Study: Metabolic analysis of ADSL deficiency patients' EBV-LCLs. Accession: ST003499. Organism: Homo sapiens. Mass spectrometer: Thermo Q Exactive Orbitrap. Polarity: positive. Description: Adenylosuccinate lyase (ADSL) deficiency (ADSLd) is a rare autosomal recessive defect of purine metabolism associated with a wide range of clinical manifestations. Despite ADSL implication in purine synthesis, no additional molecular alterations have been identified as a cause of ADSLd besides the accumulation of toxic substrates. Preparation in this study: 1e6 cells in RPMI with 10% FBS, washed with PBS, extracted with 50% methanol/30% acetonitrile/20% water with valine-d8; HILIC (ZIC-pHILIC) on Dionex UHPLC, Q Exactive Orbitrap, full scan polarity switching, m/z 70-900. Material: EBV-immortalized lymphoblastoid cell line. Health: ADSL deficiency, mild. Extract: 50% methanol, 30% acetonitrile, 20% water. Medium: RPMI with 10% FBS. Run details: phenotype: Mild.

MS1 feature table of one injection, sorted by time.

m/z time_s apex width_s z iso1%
154.044 829 1.0e5 60 - -
225.148 829 8.9e4 264 - -
122.081 831 5.6e5 299 - -
128.071 831 3.0e5 398 - -
779.428 831 2.9e5 6 - -
156.077 831 1.3e5 69 - -
190.050 831 1.3e5 329 - -
212.064 831 1.2e5 25 - -
105.954 831 8.7e4 30 - -
464.081 832 2.3e5 11 - -
275.104 832 1.9e5 64 - -
142.123 832 1.1e5 280 - -
235.080 833 4.2e5 135 - -
98.984 833 4.0e5 40 - -
236.073 833 2.3e5 149 - -
142.086 833 1.7e5 393 - -
111.044 833 1.3e5 326 - -
831.918 833 9.4e4 11 - -
216.066 834 3.6e5 273 - -
214.647 834 2.2e5 13 - -
212.106 834 2.1e5 32 - -
198.124 834 1.2e5 288 - -
220.925 834 9.0e4 85 - -
623.193 836 1.4e5 9 - -
139.050 837 1.5e5 27 - -
319.898 837 8.5e4 133 - -
380.337 838 9.4e4 36 - -
306.871 840 1.4e5 61 - -
185.129 844 8.4e5 12 2 21
179.128 844 3.7e5 17 - -
111.067 844 1.8e5 167 - -
173.081 845 1.1e5 24 - -
341.880 845 1.0e5 69 - -
298.187 846 2.9e5 14 - -
598.068 847 1.1e5 9 - -
271.166 847 8.7e4 138 - -
357.250 849 4.5e5 15 1 22
193.095 849 1.6e5 51 - -
212.091 850 5.3e5 13 - -
405.200 850 2.2e5 143 - -
235.154 850 1.2e5 118 - -
171.110 850 9.3e4 13 - -
167.107 853 1.2e5 203 - -
445.165 853 9.7e4 114 - -
212.107 856 1.4e5 6 - -
483.992 858 1.2e5 43 - -
109.076 858 9.1e4 266 - -
243.158 860 4.7e5 12 2 26
112.076 860 9.5e4 284 - -
621.945 860 9.0e4 9 - -
182.118 860 8.8e4 95 - -
139.050 861 1.6e5 12 - -
186.912 865 2.2e5 224 - -
164.930 867 6.4e5 214 - -
284.889 867 1.8e5 126 - -
74.060 867 9.4e4 148 - -
115.087 868 3.9e5 14 - -
455.081 868 3.5e5 9 - -
98.984 869 3.8e5 27 - -
267.159 869 9.0e4 158 - -
98.984 873 3.5e5 5 - -
87.092 873 3.4e5 100 - -
183.110 878 9.3e4 14 - -
98.984 879 3.8e5 11 - -
189.135 879 2.0e5 14 - -
175.144 883 4.5e5 15 - -
255.098 883 2.0e5 22 - -
139.050 883 1.2e5 14 - -
712.649 883 9.4e4 18 - -
186.124 884 1.2e5 31 - -
158.118 886 1.1e5 38 - -
204.922 888 1.6e5 110 - -
335.158 888 9.9e4 111 - -
322.077 890 4.7e5 10 - -
344.059 891 8.8e4 9 - -
98.984 893 3.6e5 14 - -
132.077 893 3.3e5 9 - -
830.923 895 1.2e5 16 - -
189.179 896 2.0e5 84 - -
216.632 897 9.9e4 14 - -
523.998 897 9.6e4 51 - -
830.587 901 8.6e4 11 - -
98.984 903 4.0e5 12 - -
217.950 905 1.9e5 206 - -
239.932 909 1.9e5 181 - -
275.258 911 9.6e4 202 - -
212.127 912 1.3e5 62 - -
228.084 912 1.2e5 134 - -
348.990 912 8.9e4 117 - -
98.984 916 3.9e5 5 - -
710.649 916 1.0e5 18 - -
350.987 916 9.3e4 117 - -
118.082 918 8.3e4 105 - -
165.068 919 1.1e5 80 - -
250.051 921 6.5e5 114 - -
98.984 921 3.8e5 13 - -
130.086 923 6.8e5 17 - -
238.898 923 1.5e5 116 - -
358.200 923 1.3e5 13 - -
621.068 924 1.2e5 17 - -
